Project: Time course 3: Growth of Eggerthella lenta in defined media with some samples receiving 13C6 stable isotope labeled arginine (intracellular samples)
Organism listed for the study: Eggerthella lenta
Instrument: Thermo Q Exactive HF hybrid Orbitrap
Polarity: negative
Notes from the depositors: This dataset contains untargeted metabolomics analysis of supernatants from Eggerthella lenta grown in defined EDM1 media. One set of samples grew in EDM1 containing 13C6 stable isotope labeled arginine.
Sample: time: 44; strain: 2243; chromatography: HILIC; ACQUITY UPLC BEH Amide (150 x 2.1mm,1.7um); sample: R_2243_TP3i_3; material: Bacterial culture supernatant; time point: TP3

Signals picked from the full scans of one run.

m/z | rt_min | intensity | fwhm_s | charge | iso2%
110.9758 | 1.16 | 3.4e4 | 6 | - | -
133.0507 | 1.16 | 3.2e4 | 7 | - | -
96.0092 | 1.16 | 3.1e4 | 12 | - | -
156.0303 | 1.16 | 2.6e4 | 6 | - | -
112.0041 | 1.16 | 2.6e4 | 5 | - | -
257.8194 | 1.17 | 1.9e5 | 6 | - | -
255.8224 | 1.17 | 1.8e5 | 6 | - | -
316.8748 | 1.17 | 1.6e5 | 4 | - | -
214.1450 | 1.17 | 9.7e4 | 5 | - | -
318.8719 | 1.17 | 5.3e4 | 4 | - | -
291.8991 | 1.17 | 5.3e4 | 5 | - | -
417.8549 | 1.17 | 2.1e4 | 3 | - | -
350.1261 | 1.17 | 1.9e4 | 7 | - | -
275.9063 | 1.18 | 1.1e5 | 6 | - | -
238.8584 | 1.18 | 1.0e5 | 5 | - | -
290.9008 | 1.18 | 8.1e4 | 5 | - | -
263.8822 | 1.18 | 4.7e4 | 4 | - | -
360.8578 | 1.18 | 3.4e4 | 4 | - | -
245.9028 | 1.18 | 2.2e4 | 5 | - | -
91.9212 | 1.18 | 2.2e4 | 5 | - | -
61.9976 | 1.20 | 5.6e4 | 5 | - | -
212.1345 | 1.20 | 3.6e4 | 6 | - | -
355.8499 | 1.20 | 2.5e4 | 11 | - | -
263.8896 | 1.20 | 2.3e4 | 9 | - | -
174.9562 | 1.21 | 7.2e4 | 8 | - | -
118.9269 | 1.21 | 6.4e4 | 7 | - | -
247.8925 | 1.21 | 5.9e4 | 7 | - | -
146.9708 | 1.21 | 4.6e4 | 10 | - | -
190.9379 | 1.21 | 3.3e4 | 5 | - | -
316.9095 | 1.21 | 3.3e4 | 10 | - | -
335.8620 | 1.21 | 3.1e4 | 5 | - | -
267.8484 | 1.21 | 3.0e4 | 3 | - | -
182.9195 | 1.21 | 2.9e4 | 6 | - | -
211.9148 | 1.21 | 2.8e4 | 7 | - | -
202.9291 | 1.21 | 2.7e4 | 6 | - | -
205.9234 | 1.21 | 2.6e4 | 6 | - | -
98.9069 | 1.21 | 2.6e4 | 5 | - | -
217.8656 | 1.21 | 2.2e4 | 10 | - | -
84.9513 | 1.21 | 2.2e4 | 7 | - | -
232.7642 | 1.21 | 2.1e4 | 10 | - | -
379.8659 | 1.21 | 1.9e4 | 5 | - | -
249.8921 | 1.21 | 1.5e4 | 4 | - | -
275.8798 | 1.21 | 1.5e4 | 4 | - | -
195.9061 | 1.22 | 1.9e5 | 5 | - | -
239.9038 | 1.22 | 1.9e5 | 5 | - | -
349.8676 | 1.22 | 1.0e5 | 8 | - | -
141.8681 | 1.22 | 7.2e4 | 5 | - | -
122.8942 | 1.22 | 6.7e4 | 5 | - | -
209.9190 | 1.22 | 6.4e4 | 8 | - | -
61.9798 | 1.22 | 5.7e4 | 8 | - | -
162.8392 | 1.22 | 5.5e4 | 8 | - | -
282.8413 | 1.22 | 5.0e4 | 5 | - | -
143.8651 | 1.22 | 4.9e4 | 7 | - | -
100.9532 | 1.22 | 4.9e4 | 11 | - | -
190.8818 | 1.22 | 4.8e4 | 19 | - | -
353.8494 | 1.22 | 3.9e4 | 5 | - | -
334.8639 | 1.22 | 3.6e4 | 5 | - | -
218.8766 | 1.22 | 3.5e4 | 7 | - | -
146.9074 | 1.22 | 3.5e4 | 14 | - | -
284.8384 | 1.22 | 3.2e4 | 5 | - | -
340.8363 | 1.22 | 3.0e4 | 5 | - | -
388.8420 | 1.22 | 2.8e4 | 6 | - | -
249.9223 | 1.22 | 2.5e4 | 7 | - | -
164.8362 | 1.22 | 2.5e4 | 6 | - | -
131.0826 | 1.22 | 2.2e4 | 3 | - | -
241.1085 | 1.22 | 2.1e4 | 4 | - | -
165.9091 | 1.22 | 2.0e4 | 7 | - | -
391.8717 | 1.22 | 1.9e4 | 4 | - | -
165.9293 | 1.22 | 1.9e4 | 8 | - | -
235.9085 | 1.22 | 1.9e4 | 4 | - | -
143.9520 | 1.22 | 1.4e4 | 5 | - | -
403.8315 | 1.22 | 1.4e4 | 3 | - | -
163.9289 | 1.23 | 1.6e5 | 7 | - | -
191.9323 | 1.23 | 1.4e5 | 12 | - | -
212.8853 | 1.23 | 1.3e5 | 6 | - | -
240.9024 | 1.23 | 1.3e5 | 6 | - | -
180.8997 | 1.23 | 1.2e5 | 7 | - | -
114.9341 | 1.23 | 1.1e5 | 9 | - | -
197.8900 | 1.23 | 9.8e4 | 5 | - | -
191.8553 | 1.23 | 8.9e4 | 6 | - | -
173.1045 | 1.23 | 8.5e4 | 9 | - | -
313.2388 | 1.23 | 7.1e4 | 2 | - | -
170.8842 | 1.23 | 7.1e4 | 5 | - | -
147.9391 | 1.23 | 6.7e4 | 13 | - | -
136.9099 | 1.23 | 6.4e4 | 7 | - | -
190.9772 | 1.23 | 6.3e4 | 14 | - | -
185.8658 | 1.23 | 5.2e4 | 5 | - | -
244.8972 | 1.23 | 3.4e4 | 7 | - | -
213.8835 | 1.23 | 3.3e4 | 4 | - | -
183.8982 | 1.23 | 3.2e4 | 18 | - | -
172.9580 | 1.23 | 2.8e4 | 5 | - | -
138.9069 | 1.23 | 2.8e4 | 4 | - | -
138.8601 | 1.23 | 2.6e4 | 3 | - | -
153.9001 | 1.23 | 2.6e4 | 5 | - | -
60.4752 | 1.23 | 2.4e4 | 4 | - | -
125.8998 | 1.23 | 2.0e4 | 3 | - | -
149.9132 | 1.23 | 1.8e4 | 3 | - | -
62.9854 | 1.23 | 1.8e4 | 3 | - | -
222.9136 | 1.23 | 1.7e4 | 3 | - | -
89.9411 | 1.23 | 1.7e4 | 3 | - | -
188.8877 | 1.23 | 1.3e4 | 3 | - | -
170.8711 | 1.23 | 1.3e4 | 4 | - | -
136.8632 | 1.24 | 9.7e4 | 6 | - | -
186.8978 | 1.24 | 5.7e4 | 4 | - | -
82.9542 | 1.24 | 5.6e4 | 5 | - | -
199.0977 | 1.24 | 4.8e4 | 4 | - | -
386.8415 | 1.24 | 4.7e4 | 5 | - | -
228.9047 | 1.24 | 3.7e4 | 7 | - | -
135.0453 | 1.24 | 3.4e4 | 5 | - | -
182.8967 | 1.24 | 3.4e4 | 6 | - | -
190.9388 | 1.24 | 3.1e4 | 3 | - | -
63.9926 | 1.24 | 2.7e4 | 3 | - | -
227.1292 | 1.24 | 2.4e4 | 3 | - | -
317.8306 | 1.24 | 2.2e4 | 7 | - | -
94.9807 | 1.24 | 2.0e4 | 4 | - | -
216.8539 | 1.24 | 2.0e4 | 11 | - | -
66.0098 | 1.24 | 2.0e4 | 5 | - | -
174.0885 | 1.24 | 1.9e4 | 9 | - | -
188.8948 | 1.24 | 1.4e4 | 3 | - | -
85.9997 | 1.25 | 1.1e5 | 6 | - | -
159.8869 | 1.25 | 5.8e4 | 5 | - | -
123.9020 | 1.25 | 5.3e4 | 6 | - | -
98.9492 | 1.25 | 4.8e4 | 5 | - | -
143.0714 | 1.25 | 4.6e4 | 3 | - | -
221.9029 | 1.25 | 3.3e4 | 8 | - | -
190.9180 | 1.25 | 3.2e4 | 5 | - | -
180.9190 | 1.25 | 3.1e4 | 5 | - | -
199.8870 | 1.25 | 3.1e4 | 5 | - | -
194.9057 | 1.25 | 2.9e4 | 6 | - | -
161.8846 | 1.25 | 2.8e4 | 5 | - | -
231.8652 | 1.25 | 2.5e4 | 8 | - | -
368.8581 | 1.25 | 2.1e4 | 8 | - | -
126.0561 | 1.25 | 2.1e4 | 3 | - | -
182.9887 | 1.25 | 1.9e4 | 5 | - | -
294.8308 | 1.25 | 1.7e4 | 8 | - | -
189.9405 | 1.25 | 1.7e4 | 5 | - | -
320.8645 | 1.25 | 1.6e4 | 5 | - | -
323.8728 | 1.25 | 1.6e4 | 5 | - | -
167.0714 | 1.26 | 1.8e5 | 2 | - | -
185.0821 | 1.26 | 1.4e5 | 5 | - | -
159.1028 | 1.26 | 1.4e5 | 2 | - | -
264.9478 | 1.26 | 1.4e5 | 2 | - | -
109.0296 | 1.26 | 1.1e5 | 31 | - | -
128.9597 | 1.26 | 9.7e4 | 10 | - | -
119.0171 | 1.26 | 9.2e4 | 3 | - | -
165.0226 | 1.26 | 7.2e4 | 8 | - | -
230.9669 | 1.26 | 7.2e4 | 9 | - | -
187.1340 | 1.26 | 6.4e4 | 3 | - | -
197.0822 | 1.26 | 6.3e4 | 4 | - | -
321.8723 | 1.26 | 3.8e4 | 6 | - | -
211.0977 | 1.26 | 2.9e4 | 5 | - | -
122.0330 | 1.26 | 2.7e4 | 6 | - | -
212.0635 | 1.26 | 2.7e4 | 10 | - | -
185.8960 | 1.26 | 2.7e4 | 9 | - | -
153.0557 | 1.27 | 1.6e5 | 2 | - | -
173.1184 | 1.27 | 1.3e5 | 3 | - | -
175.9813 | 1.27 | 6.9e4 | 10 | - | -
270.2077 | 1.28 | 4.8e4 | 2 | - | -
142.9290 | 1.28 | 2.9e4 | 18 | - | -
103.9766 | 1.28 | 2.6e4 | 4 | - | -
187.0977 | 1.28 | 2.4e4 | 4 | - | -
203.1040 | 1.28 | 2.3e4 | 14 | - | -
317.9300 | 1.28 | 1.8e4 | 4 | - | -
297.9249 | 1.29 | 5.4e4 | 11 | - | -
141.0306 | 1.29 | 3.0e4 | 9 | - | -
285.9089 | 1.29 | 2.3e4 | 4 | - | -
229.1447 | 1.30 | 1.5e5 | 2 | - | -
145.0871 | 1.30 | 1.3e5 | 3 | - | -
404.8468 | 1.30 | 2.4e4 | 9 | - | -
229.9731 | 1.30 | 1.9e4 | 7 | - | -
367.9068 | 1.31 | 1.9e5 | 6 | - | -
231.8850 | 1.31 | 1.1e5 | 7 | - | -
297.1532 | 1.31 | 8.9e4 | 3 | - | -
273.8274 | 1.31 | 5.3e4 | 7 | - | -
242.9140 | 1.31 | 4.5e4 | 6 | - | -
255.9296 | 1.31 | 4.4e4 | 9 | - | -
212.0206 | 1.31 | 3.9e4 | 19 | - | -
157.0507 | 1.31 | 3.8e4 | 4 | - | -
291.8979 | 1.31 | 3.7e4 | 7 | - | -
233.8821 | 1.31 | 2.7e4 | 6 | - | -
344.8962 | 1.31 | 2.7e4 | 6 | - | -
256.9208 | 1.31 | 2.6e4 | 5 | - | -
165.0558 | 1.31 | 2.2e4 | 7 | - | -
430.8633 | 1.31 | 2.1e4 | 8 | - | -
112.6481 | 1.32 | 9.4e4 | 5 | - | -
351.8437 | 1.32 | 7.0e4 | 5 | - | -
413.8522 | 1.32 | 5.2e4 | 5 | - | -
257.8572 | 1.32 | 3.4e4 | 16 | - | -
371.9014 | 1.32 | 2.6e4 | 5 | - | -
434.8456 | 1.32 | 2.6e4 | 8 | - | -
421.8841 | 1.32 | 2.2e4 | 6 | - | -
145.9268 | 1.32 | 2.0e4 | 8 | - | -
393.8942 | 1.33 | 1.7e5 | 3 | - | -
215.1290 | 1.33 | 9.9e4 | 3 | - | -
439.8888 | 1.33 | 5.2e4 | 4 | - | -
307.9070 | 1.33 | 3.9e4 | 4 | - | -
152.9780 | 1.33 | 2.9e4 | 5 | - | -
215.9144 | 1.33 | 2.3e4 | 6 | - | -
65.0145 | 1.33 | 1.5e4 | 21 | - | -
401.8857 | 1.35 | 1.8e5 | 3 | - | -
264.9346 | 1.35 | 1.5e5 | 3 | - | -
345.8942 | 1.35 | 1.4e5 | 6 | - | -
398.8865 | 1.35 | 1.4e5 | 3 | - | -
411.8550 | 1.35 | 1.2e5 | 6 | - | -
318.8718 | 1.35 | 1.1e5 | 5 | - | -
530.8663 | 1.35 | 9.0e4 | 3 | - | -
288.9005 | 1.35 | 8.6e4 | 6 | - | -
347.8898 | 1.35 | 8.3e4 | 4 | - | -
154.9739 | 1.35 | 7.8e4 | 4 | - | -
290.8998 | 1.35 | 7.4e4 | 8 | - | -
392.8960 | 1.35 | 7.3e4 | 3 | - | -
260.9164 | 1.35 | 6.6e4 | 8 | - | -
361.8727 | 1.35 | 5.5e4 | 6 | - | -
104.9290 | 1.35 | 4.0e4 | 7 | - | -
485.8423 | 1.35 | 3.9e4 | 3 | - | -
146.9709 | 1.35 | 3.7e4 | 18 | - | -
148.0439 | 1.35 | 3.5e4 | 27 | - | -
262.9120 | 1.35 | 3.3e4 | 7 | - | -
213.9112 | 1.35 | 3.2e4 | 5 | - | -
368.9081 | 1.35 | 3.1e4 | 6 | - | -
341.8982 | 1.35 | 3.0e4 | 5 | - | -
384.9359 | 1.35 | 2.8e4 | 3 | - | -
110.0247 | 1.35 | 2.8e4 | 13 | - | -
281.1431 | 1.35 | 2.8e4 | 7 | - | -
271.9243 | 1.35 | 2.5e4 | 8 | - | -
239.9192 | 1.35 | 1.9e4 | 5 | - | -
210.8842 | 1.36 | 1.9e5 | 10 | - | -
69.0068 | 1.36 | 1.7e5 | 9 | - | -
212.8817 | 1.36 | 1.2e5 | 9 | - | -
335.8358 | 1.36 | 1.1e5 | 9 | - | -
283.8563 | 1.36 | 6.9e4 | 8 | - | -
240.8555 | 1.36 | 6.2e4 | 9 | - | -
104.0354 | 1.36 | 5.7e4 | 61 | - | -
68.9980 | 1.36 | 5.0e4 | 7 | - | -
417.8548 | 1.36 | 5.0e4 | 8 | - | -
275.8245 | 1.36 | 4.9e4 | 7 | - | -
353.8406 | 1.36 | 4.8e4 | 5 | - | -
98.9392 | 1.36 | 4.5e4 | 10 | - | -
303.9139 | 1.36 | 4.4e4 | 7 | - | -
180.9732 | 1.36 | 4.4e4 | 8 | - | -
342.8971 | 1.36 | 3.8e4 | 6 | - | -
285.8534 | 1.36 | 3.6e4 | 9 | - | -
328.9041 | 1.36 | 2.9e4 | 6 | - | -
197.9239 | 1.36 | 2.8e4 | 5 | - | -
214.9261 | 1.36 | 2.5e4 | 8 | - | -
337.8327 | 1.36 | 2.3e4 | 10 | - | -
333.8387 | 1.37 | 1.8e5 | 9 | - | -
118.0510 | 1.37 | 1.7e5 | 47 | - | -
111.0201 | 1.37 | 1.5e5 | 75 | - | -
300.9197 | 1.37 | 1.4e5 | 10 | - | -
238.8584 | 1.37 | 1.1e5 | 8 | - | -
102.9336 | 1.37 | 4.9e4 | 7 | - | -
293.8852 | 1.37 | 4.7e4 | 8 | - | -
202.9982 | 1.37 | 4.1e4 | 11 | - | -
103.9766 | 1.37 | 3.1e4 | 4 | - | -
118.9269 | 1.37 | 3.0e4 | 8 | - | -
73.0295 | 1.37 | 2.8e4 | 14 | - | -
213.9374 | 1.37 | 1.6e4 | 2 | - | -
201.1133 | 1.38 | 1.6e5 | 2 | - | -
98.0248 | 1.38 | 9.6e4 | 80 | - | -
343.8677 | 1.38 | 3.7e4 | 9 | - | -
248.8873 | 1.38 | 3.5e4 | 9 | - | -
360.8578 | 1.38 | 2.9e4 | 9 | - | -
377.0342 | 1.38 | 2.7e4 | 10 | - | -
317.9299 | 1.38 | 2.1e4 | 3 | - | -
74.9804 | 1.38 | 1.4e4 | 4 | - | -
345.8644 | 1.39 | 1.6e4 | 4 | - | -
142.9442 | 1.39 | 1.6e4 | 27 | - | -
328.2320 | 1.40 | 3.4e4 | 14 | - | -
301.9171 | 1.40 | 1.5e4 | 6 | - | -
172.9580 | 1.41 | 1.7e4 | 27 | - | -
223.9005 | 1.41 | 1.6e4 | 9 | - | -
194.9058 | 1.41 | 1.4e4 | 11 | - | -
116.9517 | 1.41 | 1.4e4 | 23 | - | -
201.0770 | 1.43 | 1.5e4 | 4 | - | -
91.0194 | 1.44 | 5.4e4 | 9 | - | -
190.9768 | 1.44 | 4.2e4 | 17 | - | -
118.9269 | 1.44 | 2.2e4 | 19 | - | -
199.0979 | 1.44 | 1.7e4 | 8 | - | -
231.0123 | 1.44 | 1.6e4 | 4 | - | -
163.0249 | 1.45 | 5.5e4 | 4 | - | -
203.9368 | 1.45 | 4.8e4 | 16 | - | -
61.9971 | 1.45 | 4.0e4 | 23 | - | -
298.9431 | 1.45 | 2.9e4 | 20 | - | -
172.0406 | 1.45 | 2.6e4 | 6 | - | -
190.9176 | 1.45 | 2.3e4 | 9 | - | -
212.0635 | 1.45 | 1.9e4 | 22 | - | -
299.8665 | 1.45 | 1.7e4 | 14 | - | -
122.0248 | 1.45 | 1.5e4 | 37 | - | -
253.8270 | 1.45 | 1.5e4 | 6 | - | -
131.0826 | 1.46 | 1.4e4 | 39 | - | -
127.0401 | 1.47 | 4.5e4 | 4 | - | -
112.9917 | 1.47 | 1.8e4 | 6 | - | -
116.9054 | 1.47 | 1.3e4 | 24 | - | -
152.9864 | 1.49 | 1.2e5 | 7 | - | -
200.1294 | 1.49 | 1.1e5 | 3 | - | -
157.0507 | 1.49 | 6.8e4 | 5 | - | -
150.9345 | 1.49 | 2.3e4 | 32 | - | -
218.9738 | 1.49 | 2.3e4 | 7 | - | -
143.0351 | 1.49 | 2.2e4 | 11 | - | -
204.0516 | 1.49 | 2.0e4 | 5 | - | -
143.9390 | 1.49 | 1.3e4 | 15 | - | -
154.0147 | 1.50 | 2.5e4 | 5 | - | -
95.0252 | 1.50 | 2.1e4 | 16 | - | -
156.0303 | 1.50 | 1.5e4 | 20 | - | -
144.0303 | 1.50 | 1.5e4 | 7 | - | -
101.9520 | 1.50 | 1.5e4 | 7 | - | -
367.8581 | 1.50 | 1.4e4 | 16 | - | -
493.8198 | 1.50 | 1.3e4 | 9 | - | -
349.8676 | 1.51 | 1.1e5 | 41 | 1 | -
318.0445 | 1.51 | 6.3e4 | 6 | - | -
267.0473 | 1.51 | 5.7e4 | 6 | - | -
113.0088 | 1.51 | 3.9e4 | 10 | - | -
161.8848 | 1.51 | 3.5e4 | 36 | - | -
172.0253 | 1.51 | 3.5e4 | 6 | - | -
100.9532 | 1.51 | 2.7e4 | 4 | - | -
125.8732 | 1.51 | 2.5e4 | 48 | - | -
360.8814 | 1.51 | 2.2e4 | 23 | - | -
250.0570 | 1.51 | 2.0e4 | 6 | - | -
286.1850 | 1.51 | 1.9e4 | 12 | - | -
240.0282 | 1.51 | 1.8e4 | 5 | - | -
482.7901 | 1.51 | 1.7e4 | 34 | - | -
138.9069 | 1.51 | 1.7e4 | 36 | - | -
494.7904 | 1.51 | 1.5e4 | 17 | - | -
112.0041 | 1.51 | 1.4e4 | 14 | - | -
225.8975 | 1.52 | 9.0e4 | 39 | - | -
182.0460 | 1.52 | 7.4e4 | 4 | - | -
205.0355 | 1.52 | 6.5e4 | 6 | - | -
268.0313 | 1.52 | 4.2e4 | 6 | - | -
319.0281 | 1.52 | 3.6e4 | 6 | - | -
227.8947 | 1.52 | 3.2e4 | 37 | - | -
215.0745 | 1.52 | 1.7e4 | 54 | - | -
241.0124 | 1.52 | 1.6e4 | 5 | - | -
165.9293 | 1.52 | 1.5e4 | 11 | - | -
137.0245 | 1.54 | 1.4e5 | 9 | - | -
348.8596 | 1.54 | 4.4e4 | 41 | - | -
212.1318 | 1.54 | 4.4e4 | 16 | - | -
138.8602 | 1.54 | 2.6e4 | 32 | - | -
190.9181 | 1.54 | 2.2e4 | 14 | - | -
90.9999 | 1.54 | 2.1e4 | 8 | - | -
136.8632 | 1.55 | 1.4e5 | 38 | - | -
215.8687 | 1.55 | 9.9e4 | 43 | - | -
265.8512 | 1.55 | 9.3e4 | 37 | - | -
267.8482 | 1.55 | 6.7e4 | 35 | - | -
145.0871 | 1.55 | 6.7e4 | 8 | - | -
217.8657 | 1.55 | 6.6e4 | 34 | - | -
229.8744 | 1.55 | 5.4e4 | 35 | - | -
339.8387 | 1.55 | 5.4e4 | 37 | - | -
307.8562 | 1.55 | 5.2e4 | 43 | - | -
98.9492 | 1.55 | 5.2e4 | 17 | - | -
190.8786 | 1.55 | 4.3e4 | 9 | - | -
143.0714 | 1.55 | 4.3e4 | 3 | - | -
216.9806 | 1.55 | 2.5e4 | 3 | - | -
231.9451 | 1.55 | 2.2e4 | 6 | - | -
484.7907 | 1.55 | 1.9e4 | 37 | - | -
146.9449 | 1.55 | 1.7e4 | 12 | - | -
127.8703 | 1.55 | 1.6e4 | 16 | - | -
189.9404 | 1.55 | 1.6e4 | 23 | - | -
155.8971 | 1.55 | 1.5e4 | 26 | - | -
347.8725 | 1.55 | 1.4e4 | 36 | - | -
250.9205 | 1.55 | 1.3e4 | 4 | - | -
180.8998 | 1.56 | 9.2e4 | 40 | - | -
285.9088 | 1.56 | 5.1e4 | 39 | - | -
221.9030 | 1.56 | 3.0e4 | 38 | - | -
334.8638 | 1.56 | 2.6e4 | 22 | - | -
190.9382 | 1.56 | 2.4e4 | 10 | - | -
187.0250 | 1.56 | 2.1e4 | 6 | - | -
511.7929 | 1.56 | 1.3e4 | 8 | - | -
364.8741 | 1.57 | 1.7e4 | 37 | - | -
337.8619 | 1.57 | 1.6e4 | 36 | - | -
97.0660 | 1.58 | 1.0e5 | 4 | - | -
91.0058 | 1.58 | 3.5e4 | 4 | - | -
234.8560 | 1.58 | 1.4e4 | 14 | - | -
155.8743 | 1.59 | 1.6e4 | 33 | - | -
251.0411 | 1.59 | 1.3e4 | 5 | - | -
332.0442 | 1.61 | 5.5e4 | 4 | - | -
221.0820 | 1.61 | 5.0e4 | 3 | - | -
231.8656 | 1.61 | 3.0e4 | 22 | - | -
286.0385 | 1.61 | 3.0e4 | 3 | - | -
249.1093 | 1.61 | 2.6e4 | 3 | - | -
102.9336 | 1.61 | 2.6e4 | 9 | - | -
177.9032 | 1.61 | 1.6e4 | 37 | - | -
181.9919 | 1.61 | 1.4e4 | 6 | - | -
275.8800 | 1.62 | 5.0e4 | 38 | - | -
328.2321 | 1.62 | 3.6e4 | 7 | - | -
87.9254 | 1.62 | 3.0e4 | 42 | - | -
212.1342 | 1.62 | 3.0e4 | 10 | - | -
188.8616 | 1.62 | 2.9e4 | 30 | - | -
190.9388 | 1.62 | 2.6e4 | 14 | - | -
100.9462 | 1.62 | 2.2e4 | 38 | - | -
277.8769 | 1.62 | 2.2e4 | 36 | - | -
188.8878 | 1.62 | 1.9e4 | 29 | - | -
335.8622 | 1.62 | 1.9e4 | 39 | - | -
128.8782 | 1.62 | 1.8e4 | 24 | - | -
376.8130 | 1.62 | 1.7e4 | 36 | - | -
201.0770 | 1.62 | 1.6e4 | 10 | - | -
171.9318 | 1.62 | 1.5e4 | 15 | - | -
158.9392 | 1.62 | 1.5e4 | 5 | - | -
165.0751 | 1.62 | 1.3e4 | 6 | - | -
131.0543 | 1.62 | 1.3e4 | 4 | - | -
